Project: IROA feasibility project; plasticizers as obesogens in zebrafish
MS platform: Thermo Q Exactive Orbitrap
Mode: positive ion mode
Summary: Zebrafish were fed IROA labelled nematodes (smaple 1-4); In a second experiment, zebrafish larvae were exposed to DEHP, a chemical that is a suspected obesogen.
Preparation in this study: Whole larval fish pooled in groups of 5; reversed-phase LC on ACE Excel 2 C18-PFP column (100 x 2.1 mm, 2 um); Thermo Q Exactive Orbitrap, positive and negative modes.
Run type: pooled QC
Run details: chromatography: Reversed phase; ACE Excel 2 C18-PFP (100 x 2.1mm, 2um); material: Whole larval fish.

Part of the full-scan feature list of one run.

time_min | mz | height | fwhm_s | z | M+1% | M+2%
6.76 | 83.037 | 6.9e4 | 3 | - | - | -
6.76 | 186.019 | 4.4e4 | 60 | - | - | -
6.78 | 70.514 | 5.2e4 | 4 | - | - | -
6.79 | 247.167 | 1.1e5 | 22 | 1 | 12 | -
6.80 | 95.044 | 4.6e4 | 25 | - | - | -
6.81 | 77.999 | 7.4e4 | 3 | - | - | -
6.81 | 90.550 | 7.3e4 | 2 | - | - | -
6.81 | 90.505 | 6.7e4 | 3 | - | - | -
6.81 | 83.517 | 4.0e4 | 21 | - | - | -
6.82 | 90.548 | 8.8e4 | 10 | - | - | -
6.82 | 248.124 | 3.6e4 | 2 | - | - | -
6.82 | 128.118 | 4.5e4 | 56 | - | - | -
6.83 | 135.102 | 3.5e5 | 2 | 1 | 8 | -
6.83 | 152.947 | 5.1e4 | 82 | - | - | -
6.83 | 180.159 | 3.8e4 | 2 | - | - | -
6.83 | 83.037 | 7.9e4 | 6 | - | - | -
6.83 | 173.030 | 5.6e4 | 57 | - | - | -
6.83 | 269.062 | 5.6e4 | 2 | - | - | -
6.83 | 218.984 | 4.5e4 | 46 | - | - | -
6.84 | 186.956 | 1.4e5 | 174 | - | - | -
6.85 | 94.546 | 3.6e4 | 21 | - | - | -
6.85 | 165.112 | 7.6e4 | 3 | - | - | -
6.85 | 187.094 | 6.0e4 | 2 | - | - | -
6.86 | 77.999 | 7.3e4 | 6 | - | - | -
6.87 | 74.060 | 9.1e4 | 61 | - | - | -
6.87 | 94.998 | 7.1e4 | 1 | - | - | -
6.87 | 110.522 | 9.1e4 | 17 | - | - | -
6.87 | 116.013 | 1.5e5 | 2 | - | - | -
6.87 | 385.029 | 1.2e5 | 2 | - | - | -
6.87 | 202.985 | 8.4e4 | 3 | - | - | -
6.87 | 302.981 | 5.8e4 | 3 | - | - | -
6.87 | 206.962 | 3.8e4 | 3 | - | - | -
6.87 | 134.501 | 3.8e4 | 3 | - | - | -
6.87 | 224.965 | 3.5e4 | 3 | - | - | -
6.88 | 136.527 | 3.2e5 | 3 | - | - | -
6.88 | 123.498 | 2.4e5 | 2 | - | - | -
6.88 | 137.023 | 1.7e5 | 3 | - | - | -
6.88 | 171.013 | 1.4e5 | 2 | - | - | -
6.88 | 316.998 | 1.1e5 | 2 | 1 | 13 | 11
6.88 | 94.998 | 9.5e4 | 1 | - | - | -
6.88 | 245.988 | 8.6e4 | 3 | - | - | -
6.88 | 250.967 | 8.4e4 | 3 | - | - | -
6.88 | 145.011 | 7.5e4 | 2 | - | - | -
6.88 | 134.019 | 7.1e4 | 2 | - | - | -
6.88 | 375.000 | 6.6e4 | 2 | - | - | -
6.88 | 114.007 | 5.5e4 | 3 | - | - | -
6.88 | 107.522 | 5.0e4 | 2 | - | - | -
6.88 | 204.962 | 4.1e4 | 3 | - | - | -
6.88 | 207.000 | 3.8e4 | 3 | - | - | -
6.88 | 294.030 | 3.5e4 | 3 | - | - | -
6.88 | 126.016 | 3.4e4 | 4 | - | - | -
6.88 | 216.985 | 3.0e5 | 2 | - | - | -
6.88 | 104.003 | 2.9e5 | 3 | - | - | -
6.88 | 276.020 | 1.3e5 | 3 | - | - | -
6.88 | 221.964 | 1.2e5 | 3 | - | - | -
6.88 | 77.005 | 1.1e5 | 2 | - | - | -
6.88 | 117.508 | 5.1e4 | 2 | - | - | -
6.88 | 109.500 | 4.1e4 | 2 | - | - | -
6.88 | 156.538 | 3.9e4 | 2 | - | - | -
6.88 | 116.528 | 2.4e5 | 3 | - | - | -
6.88 | 89.507 | 2.1e5 | 58 | - | - | -
6.88 | 97.991 | 2.0e5 | 3 | - | - | -
6.88 | 85.011 | 1.5e5 | 2 | - | - | -
6.88 | 219.016 | 1.2e5 | 2 | - | - | -
6.88 | 189.019 | 1.2e5 | 3 | - | - | -
6.88 | 116.510 | 1.1e5 | 2 | - | - | -
6.88 | 286.966 | 7.7e4 | 3 | - | - | -
6.88 | 238.987 | 6.6e4 | 2 | - | - | -
6.88 | 144.011 | 5.3e4 | 2 | - | - | -
6.88 | 117.526 | 5.1e4 | 2 | - | - | -
6.88 | 172.012 | 4.1e4 | 2 | - | - | -
6.88 | 349.056 | 3.4e4 | 2 | - | - | -
6.89 | 126.513 | 2.3e5 | 3 | - | - | -
6.89 | 353.988 | 1.4e5 | 2 | 1 | 11 | -
6.89 | 152.991 | 1.2e5 | 2 | - | - | -
6.89 | 122.014 | 9.4e4 | 3 | - | - | -
6.89 | 133.503 | 9.1e4 | 3 | - | - | -
6.89 | 128.036 | 7.8e4 | 3 | - | - | -
6.89 | 226.001 | 7.5e4 | 3 | - | - | -
6.89 | 224.110 | 6.4e4 | 2 | - | - | -
6.89 | 222.972 | 6.1e4 | 2 | - | - | -
6.89 | 132.503 | 5.9e4 | 3 | - | - | -
6.89 | 295.026 | 5.7e4 | 3 | - | - | -
6.89 | 117.029 | 4.6e4 | 2 | - | - | -
6.89 | 232.128 | 1.6e5 | 2 | - | - | -
6.89 | 253.005 | 1.0e5 | 3 | - | - | -
6.89 | 113.511 | 6.2e4 | 2 | - | - | -
6.89 | 164.500 | 4.2e4 | 3 | - | - | -
6.89 | 145.030 | 4.2e4 | 3 | - | - | -
6.89 | 167.037 | 6.3e4 | 3 | - | - | -
6.92 | 100.510 | 1.7e5 | 95 | - | - | -
6.92 | 210.113 | 1.3e5 | 5 | 1 | 13 | -
6.92 | 122.096 | 1.0e5 | 5 | 1 | 11 | -
6.92 | 195.993 | 4.5e4 | 45 | - | - | -
6.92 | 70.514 | 4.2e4 | 6 | - | - | -
6.94 | 83.037 | 7.4e4 | 5 | - | - | -
6.94 | 162.002 | 4.3e4 | 44 | - | - | -
6.94 | 183.099 | 3.7e4 | 4 | - | - | -
6.95 | 77.999 | 7.5e4 | 6 | - | - | -
6.95 | 90.503 | 8.6e4 | 1 | - | - | -
6.95 | 186.981 | 3.5e4 | 44 | - | - | -
6.96 | 167.977 | 4.1e4 | 41 | - | - | -
6.97 | 90.504 | 8.3e4 | 3 | - | - | -
6.98 | 90.507 | 5.8e4 | 3 | - | - | -
6.99 | 177.957 | 6.2e4 | 45 | - | - | -
6.99 | 83.517 | 4.7e4 | 10 | - | - | -
6.99 | 124.037 | 4.6e4 | 28 | - | - | -
6.99 | 83.537 | 8.6e4 | 2 | - | - | -
6.99 | 83.037 | 7.1e4 | 2 | - | - | -
7.00 | 195.968 | 5.9e4 | 27 | - | - | -
7.00 | 181.072 | 5.4e4 | 2 | - | - | -
7.01 | 111.522 | 4.2e4 | 10 | - | - | -
7.01 | 83.037 | 5.8e4 | 1 | - | - | -
7.03 | 90.521 | 1.1e5 | 2 | - | - | -
7.04 | 90.550 | 5.7e4 | 2 | - | - | -
7.04 | 83.517 | 4.9e4 | 3 | - | - | -
7.04 | 172.956 | 3.4e4 | 27 | - | - | -
7.05 | 83.037 | 7.7e4 | 2 | - | - | -
7.05 | 134.045 | 3.2e5 | 2 | 1 | 5 | -
7.05 | 123.049 | 7.4e4 | 1 | - | - | -
7.05 | 83.517 | 5.1e4 | 2 | - | - | -
7.06 | 83.536 | 1.1e5 | 19 | - | - | -
7.06 | 190.993 | 6.3e4 | 45 | - | - | -
7.06 | 101.060 | 3.4e4 | 32 | - | - | -
7.06 | 178.123 | 3.4e5 | 6 | 1 | 12 | -
7.06 | 70.514 | 4.8e4 | 11 | - | - | -
7.07 | 130.065 | 5.1e4 | 6 | - | - | -
7.08 | 239.148 | 2.0e5 | 3 | 1 | 13 | -
7.08 | 136.073 | 1.7e5 | 3 | 1 | 6 | -
7.08 | 261.130 | 1.6e5 | 3 | 1 | 14 | -
7.08 | 256.175 | 8.7e4 | 3 | 1 | 11 | -
7.08 | 83.037 | 7.5e4 | 2 | - | - | -
7.08 | 284.207 | 3.8e4 | 3 | - | - | -
7.08 | 119.001 | 7.7e4 | 44 | - | - | -
7.08 | 113.060 | 5.6e4 | 39 | - | - | -
7.09 | 208.133 | 1.2e5 | 3 | 1 | 15 | -
7.09 | 90.503 | 8.7e4 | 7 | - | - | -
7.09 | 102.007 | 3.5e4 | 7 | - | - | -
7.10 | 73.532 | 6.2e4 | 20 | - | - | -
7.10 | 99.014 | 1.3e5 | 96 | - | - | -
7.11 | 173.030 | 6.0e4 | 45 | - | - | -
7.11 | 90.507 | 5.7e4 | 4 | - | - | -
7.12 | 83.037 | 7.7e4 | 2 | - | - | -
7.15 | 211.094 | 4.4e4 | 16 | - | - | -
7.16 | 176.972 | 1.6e5 | 45 | - | - | -
7.16 | 77.999 | 7.5e4 | 8 | - | - | -
7.18 | 83.037 | 8.4e4 | 9 | - | - | -
7.19 | 90.548 | 9.8e4 | 5 | - | - | -
7.19 | 102.061 | 4.0e4 | 5 | - | - | -
7.19 | 134.036 | 3.5e4 | 14 | - | - | -
7.19 | 275.109 | 3.8e4 | 3 | - | - | -
7.21 | 74.060 | 1.1e5 | 17 | - | - | -
7.21 | 93.024 | 3.6e4 | 25 | - | - | -
7.22 | 77.999 | 8.1e4 | 3 | - | - | -
7.24 | 181.084 | 8.3e4 | 3 | - | - | -
7.24 | 141.091 | 7.0e4 | 4 | - | - | -
7.25 | 83.536 | 1.0e5 | 11 | - | - | -
7.25 | 77.999 | 6.9e4 | 3 | - | - | -
7.27 | 272.008 | 1.4e5 | 2 | 1 | 11 | -
7.27 | 279.052 | 9.9e4 | 2 | 1 | 14 | -
7.27 | 168.009 | 9.8e4 | 2 | - | - | -
7.27 | 381.015 | 6.5e4 | 2 | - | - | -
7.27 | 87.026 | 6.4e4 | 2 | - | - | -
7.27 | 70.514 | 4.8e4 | 4 | - | - | -
7.27 | 335.010 | 4.5e4 | 2 | - | - | -
7.27 | 196.600 | 4.4e4 | 2 | - | - | -
7.28 | 102.062 | 3.6e4 | 5 | - | - | -
7.29 | 90.504 | 8.6e4 | 3 | - | - | -
7.29 | 83.537 | 8.1e4 | 2 | - | - | -
7.29 | 102.091 | 7.8e4 | 5 | - | - | -
7.29 | 353.219 | 5.0e4 | 4 | - | - | -
7.29 | 129.055 | 3.6e4 | 11 | - | - | -
7.29 | 83.037 | 6.4e4 | 1 | - | - | -
7.30 | 177.113 | 8.3e4 | 5 | 2 | 21 | -
7.31 | 83.037 | 6.5e4 | 1 | - | - | -
7.31 | 102.060 | 3.9e4 | 7 | - | - | -
7.31 | 77.999 | 6.4e4 | 5 | - | - | -
7.31 | 186.019 | 5.5e4 | 44 | - | - | -
7.31 | 196.600 | 3.6e4 | 2 | - | - | -
7.32 | 73.532 | 5.9e4 | 9 | - | - | -
7.32 | 255.943 | 3.7e4 | 26 | - | - | -
7.33 | 89.507 | 1.9e5 | 6 | - | - | -
7.33 | 90.550 | 9.1e4 | 2 | - | - | -
7.33 | 96.526 | 5.7e4 | 27 | - | - | -
7.33 | 83.517 | 5.5e4 | 22 | - | - | -
7.33 | 161.064 | 4.4e4 | 2 | - | - | -
7.34 | 300.201 | 2.3e5 | 2 | 1 | 14 | -
7.34 | 305.156 | 1.4e5 | 2 | 1 | 15 | -
7.34 | 283.174 | 1.3e5 | 2 | 1 | 12 | -
7.34 | 88.076 | 1.2e5 | 142 | - | - | -
7.34 | 189.520 | 6.7e4 | 2 | - | - | -
7.35 | 168.009 | 2.4e5 | 2 | - | - | -
7.35 | 335.010 | 1.5e5 | 2 | 1 | 10 | -
7.35 | 177.515 | 1.2e5 | 2 | - | - | -
7.35 | 87.026 | 9.0e4 | 2 | - | - | -
7.35 | 316.036 | 6.5e4 | 2 | 2 | 27 | -
7.35 | 349.974 | 5.1e4 | 2 | - | - | -
7.35 | 209.035 | 4.8e4 | 2 | 2 | 19 | -
7.35 | 180.533 | 4.7e4 | 2 | 2 | 27 | -
7.35 | 178.012 | 4.7e4 | 2 | - | - | -
7.35 | 196.508 | 4.5e4 | 2 | - | - | -
7.35 | 305.984 | 3.7e4 | 2 | - | - | -
7.35 | 190.518 | 3.6e4 | 2 | - | - | -
7.35 | 102.060 | 3.5e4 | 2 | - | - | -
7.35 | 185.000 | 3.4e4 | 2 | - | - | -
7.35 | 279.052 | 2.0e5 | 2 | 1 | 12 | -
7.35 | 341.026 | 3.7e4 | 2 | - | - | -
7.35 | 169.025 | 3.7e4 | 2 | - | - | -
7.36 | 74.060 | 1.3e5 | 7 | - | - | -
7.36 | 121.966 | 3.4e4 | 5 | - | - | -
7.36 | 90.507 | 4.3e4 | 1 | - | - | -
7.38 | 90.548 | 9.9e4 | 8 | - | - | -
7.38 | 74.060 | 1.1e5 | 2 | - | - | -
7.38 | 83.037 | 6.8e4 | 4 | - | - | -
7.38 | 147.031 | 4.5e4 | 45 | - | - | -
7.39 | 244.972 | 2.8e5 | 2 | 1 | 8 | 50
7.39 | 137.009 | 1.8e5 | 2 | - | - | -
7.39 | 131.516 | 1.5e5 | 2 | - | - | -
7.39 | 83.536 | 9.4e4 | 5 | - | - | -
7.39 | 140.521 | 8.5e4 | 2 | - | - | -
7.39 | 129.013 | 5.0e4 | 2 | - | - | -
7.39 | 221.006 | 4.3e4 | 2 | - | - | -
7.40 | 120.008 | 4.5e4 | 2 | - | - | -
7.40 | 302.195 | 4.8e4 | 2 | 1 | 26 | -
7.40 | 199.128 | 3.6e4 | 6 | - | - | -
7.40 | 100.014 | 3.4e4 | 17 | - | - | -
7.41 | 83.037 | 8.1e4 | 2 | - | - | -
7.41 | 90.507 | 6.6e4 | 3 | - | - | -
7.42 | 225.109 | 8.2e4 | 24 | - | - | -
7.42 | 198.120 | 5.7e4 | 13 | - | - | -
7.42 | 90.507 | 6.3e4 | 3 | - | - | -
7.42 | 94.521 | 5.3e4 | 45 | - | - | -
7.43 | 128.950 | 3.5e4 | 44 | - | - | -
7.44 | 90.503 | 9.9e4 | 9 | - | - | -
7.44 | 126.057 | 9.8e4 | 2 | - | - | -
7.44 | 117.052 | 5.1e4 | 2 | - | - | -
7.45 | 153.088 | 7.7e4 | 2 | - | - | -
7.45 | 90.550 | 7.4e4 | 3 | - | - | -
7.45 | 83.037 | 7.2e4 | 5 | - | - | -
7.45 | 114.549 | 5.0e4 | 2 | - | - | -
7.45 | 95.086 | 4.2e4 | 2 | - | - | -
7.45 | 314.179 | 4.5e4 | 2 | - | - | -
7.45 | 319.136 | 3.4e4 | 2 | - | - | -
7.46 | 111.522 | 5.1e4 | 34 | - | - | -
7.46 | 109.022 | 8.4e4 | 49 | - | - | -
7.47 | 276.070 | 9.2e4 | 2 | - | - | -
7.47 | 254.087 | 5.2e4 | 2 | - | - | -
7.48 | 90.507 | 6.0e4 | 6 | - | - | -
7.48 | 119.013 | 5.8e4 | 45 | - | - | -
7.48 | 82.022 | 1.6e5 | 39 | - | - | -
7.48 | 83.536 | 1.0e5 | 2 | - | - | -
7.49 | 152.947 | 5.2e4 | 44 | - | - | -
7.49 | 91.528 | 3.8e4 | 46 | - | - | -
7.50 | 130.509 | 4.7e4 | 39 | - | - | -
7.51 | 83.536 | 1.0e5 | 2 | - | - | -
7.51 | 90.550 | 7.7e4 | 2 | - | - | -
7.51 | 73.532 | 6.8e4 | 8 | - | - | -
7.51 | 83.517 | 6.5e4 | 2 | - | - | -
7.51 | 109.522 | 5.8e4 | 32 | - | - | -
7.51 | 102.006 | 5.2e4 | 13 | - | - | -
7.51 | 136.112 | 3.7e4 | 3 | - | - | -
7.52 | 91.524 | 1.2e5 | 68 | - | - | -
7.53 | 89.507 | 2.1e5 | 17 | - | - | -
7.53 | 344.226 | 2.6e5 | 2 | 1 | 18 | -
7.53 | 90.548 | 1.0e5 | 11 | - | - | -
7.53 | 349.183 | 8.8e4 | 2 | 1 | 14 | -
7.53 | 327.200 | 7.5e4 | 2 | 1 | 20 | -
7.54 | 77.999 | 6.2e4 | 3 | - | - | -
7.54 | 218.984 | 5.0e4 | 17 | - | - | -
7.55 | 73.532 | 6.0e4 | 3 | - | - | -
7.56 | 74.060 | 1.5e5 | 11 | - | - | -
7.56 | 194.175 | 1.3e5 | 10 | - | - | -
7.56 | 156.966 | 6.8e4 | 45 | - | - | -
7.56 | 162.008 | 4.7e4 | 45 | - | - | -
7.56 | 116.107 | 3.8e4 | 2 | - | - | -
7.56 | 102.061 | 5.0e4 | 14 | - | - | -
7.57 | 83.536 | 8.7e4 | 1 | - | - | -
7.57 | 102.063 | 4.0e4 | 4 | - | - | -
7.58 | 243.182 | 3.9e4 | 4 | - | - | -
7.58 | 193.143 | 3.4e4 | 5 | - | - | -
7.58 | 131.106 | 1.3e5 | 9 | - | - | -
7.58 | 166.144 | 8.8e4 | 8 | 1 | 11 | -
7.58 | 150.120 | 6.9e4 | 10 | 1 | 6 | -
7.58 | 103.032 | 6.7e4 | 29 | - | - | -
7.58 | 127.111 | 4.6e4 | 2 | - | - | -
7.59 | 73.065 | 1.2e5 | 10 | - | - | -
7.59 | 117.091 | 1.1e5 | 9 | - | - | -
7.59 | 215.125 | 9.1e4 | 4 | - | - | -
7.59 | 82.022 | 1.5e5 | 3 | - | - | -
7.59 | 123.554 | 8.1e4 | 8 | - | - | -
7.59 | 187.126 | 8.0e4 | 11 | - | - | -
7.59 | 90.506 | 6.1e4 | 5 | - | - | -
7.59 | 97.534 | 4.7e4 | 41 | - | - | -
7.60 | 83.536 | 9.4e4 | 2 | - | - | -
7.60 | 91.524 | 1.2e5 | 4 | - | - | -
7.60 | 139.018 | 9.0e4 | 43 | - | - | -
7.60 | 135.062 | 3.8e4 | 9 | - | - | -
7.61 | 73.532 | 6.5e4 | 4 | - | - | -
7.61 | 83.037 | 7.7e4 | 4 | - | - | -
7.61 | 90.550 | 7.5e4 | 2 | - | - | -
7.62 | 156.042 | 3.4e5 | 17 | - | - | -
7.62 | 131.533 | 3.5e4 | 1 | - | - | -
7.62 | 104.030 | 2.3e5 | 42 | - | - | -
7.62 | 83.536 | 1.0e5 | 2 | - | - | -
7.62 | 94.546 | 6.1e4 | 42 | - | - | -
7.63 | 90.507 | 6.2e4 | 2 | - | - | -
7.63 | 217.050 | 6.0e4 | 1 | - | - | -
7.63 | 99.557 | 3.7e4 | 4 | - | - | -
7.63 | 108.518 | 6.4e4 | 1 | - | - | -
7.63 | 137.987 | 5.8e4 | 45 | - | - | -
7.63 | 114.026 | 3.8e4 | 1 | - | - | -
7.64 | 264.141 | 1.2e5 | 2 | - | - | -
7.64 | 113.035 | 6.9e4 | 1 | - | - | -
7.64 | 74.060 | 1.7e5 | 5 | - | - | -
7.64 | 209.202 | 1.1e5 | 2 | - | - | -
7.64 | 133.084 | 1.0e5 | 2 | - | - | -
7.64 | 163.116 | 9.4e4 | 1 | - | - | -
7.64 | 246.073 | 3.5e5 | 3 | - | - | -
7.64 | 193.100 | 3.2e5 | 2 | - | - | -
7.64 | 292.067 | 2.5e5 | 2 | - | - | -
7.64 | 445.222 | 1.6e5 | 2 | - | - | -
7.64 | 164.561 | 1.2e5 | 3 | - | - | -
7.64 | 461.188 | 9.5e4 | 2 | - | - | -
7.64 | 117.066 | 6.8e4 | 3 | - | - | -
7.65 | 75.030 | 2.7e5 | 1 | - | - | -
7.65 | 211.117 | 2.0e5 | 2 | - | - | -
7.65 | 168.121 | 1.7e5 | 2 | - | - | -
7.65 | 144.048 | 1.4e5 | 1 | - | - | -
7.65 | 252.079 | 1.2e5 | 2 | - | - | -
7.65 | 173.079 | 1.1e5 | 2 | - | - | -
7.65 | 117.057 | 3.6e5 | 2 | - | - | -
7.65 | 147.100 | 3.4e5 | 2 | - | - | -
7.65 | 197.102 | 3.3e5 | 2 | - | - | -
7.65 | 422.237 | 3.3e5 | 2 | - | - | -
7.65 | 181.097 | 2.8e5 | 2 | - | - | -
7.65 | 224.111 | 2.0e5 | 2 | - | - | -
7.65 | 146.060 | 1.6e5 | 2 | - | - | -
7.65 | 145.084 | 4.6e4 | 3 | - | - | -
7.65 | 148.072 | 4.6e4 | 2 | - | - | -
7.65 | 84.057 | 4.2e4 | 3 | - | - | -
7.65 | 130.966 | 3.5e5 | 201 | - | - | -
7.65 | 163.095 | 3.5e5 | 3 | - | - | -
7.65 | 148.057 | 3.5e5 | 2 | - | - | -
7.65 | 260.098 | 2.1e5 | 2 | - | - | -
7.65 | 146.091 | 2.1e5 | 2 | - | - | -
7.65 | 138.091 | 1.8e5 | 2 | - | - | -
7.65 | 154.087 | 1.8e5 | 2 | - | - | -
7.65 | 412.206 | 1.8e5 | 1 | - | - | -
7.65 | 235.106 | 1.7e5 | 2 | - | - | -
7.65 | 79.520 | 1.4e5 | 1 | - | - | -
7.65 | 152.098 | 1.3e5 | 2 | - | - | -
7.65 | 229.091 | 1.3e5 | 2 | - | - | -
7.65 | 130.065 | 1.3e5 | 1 | - | - | -
7.65 | 129.979 | 1.3e5 | 2 | - | - | -
7.65 | 131.071 | 5.5e4 | 2 | - | - | -
7.65 | 676.312 | 5.4e4 | 2 | - | - | -
7.65 | 124.076 | 5.0e4 | 2 | - | - | -
7.66 | 232.130 | 3.4e5 | 2 | - | - | -
7.66 | 420.224 | 3.4e5 | 2 | - | - | -
7.66 | 200.103 | 3.2e5 | 2 | - | - | -
7.66 | 124.083 | 3.1e5 | 2 | - | - | -
7.66 | 75.030 | 2.1e5 | 1 | - | - | -
7.66 | 453.242 | 1.9e5 | 2 | - | - | -
7.66 | 469.206 | 1.8e5 | 1 | - | - | -
7.66 | 248.123 | 1.6e5 | 2 | - | - | -
7.66 | 91.542 | 6.7e4 | 4 | - | - | -
7.66 | 160.076 | 4.4e4 | 1 | - | - | -
7.66 | 96.061 | 3.7e4 | 2 | - | - | -
7.66 | 108.536 | 1.9e5 | 3 | - | - | -
7.66 | 140.107 | 9.9e4 | 2 | - | - | -
7.66 | 185.121 | 5.5e4 | 2 | - | - | -
7.66 | 168.571 | 3.4e5 | 2 | - | - | -
7.66 | 168.093 | 1.4e5 | 2 | - | - | -
7.66 | 159.092 | 9.0e4 | 1 | - | - | -
7.66 | 163.113 | 4.7e4 | 1 | - | - | -
7.67 | 89.507 | 2.3e5 | 41 | - | - | -
7.67 | 100.529 | 8.6e4 | 1 | - | - | -
7.67 | 286.110 | 1.3e5 | 1 | - | - | -
7.67 | 113.035 | 7.7e4 | 2 | - | - | -
7.67 | 193.143 | 7.4e4 | 5 | - | - | -
7.67 | 83.517 | 6.8e4 | 2 | - | - | -
7.67 | 172.102 | 6.1e4 | 3 | - | - | -
7.67 | 111.541 | 2.9e5 | 4 | - | - | -
7.67 | 145.554 | 6.1e4 | 2 | - | - | -
7.67 | 168.116 | 4.9e4 | 2 | - | - | -
7.68 | 70.514 | 8.0e4 | 2 | - | - | -
7.68 | 108.517 | 7.5e4 | 2 | - | - | -
7.68 | 137.987 | 5.9e4 | 22 | - | - | -
7.68 | 81.014 | 5.8e4 | 3 | - | - | -
7.68 | 91.504 | 4.7e4 | 14 | - | - | -
7.68 | 308.092 | 8.4e4 | 1 | - | - | -
7.68 | 173.030 | 6.3e4 | 50 | - | - | -
7.68 | 88.525 | 5.0e4 | 2 | - | - | -
7.68 | 77.999 | 7.0e4 | 5 | - | - | -
7.68 | 97.029 | 5.5e4 | 2 | - | - | -
7.68 | 76.039 | 3.5e4 | 49 | - | - | -
7.68 | 106.539 | 3.4e4 | 2 | - | - | -
7.69 | 83.536 | 9.9e4 | 2 | - | - | -
7.69 | 257.147 | 5.9e4 | 1 | - | - | -
7.69 | 100.029 | 1.9e5 | 174 | - | - | -
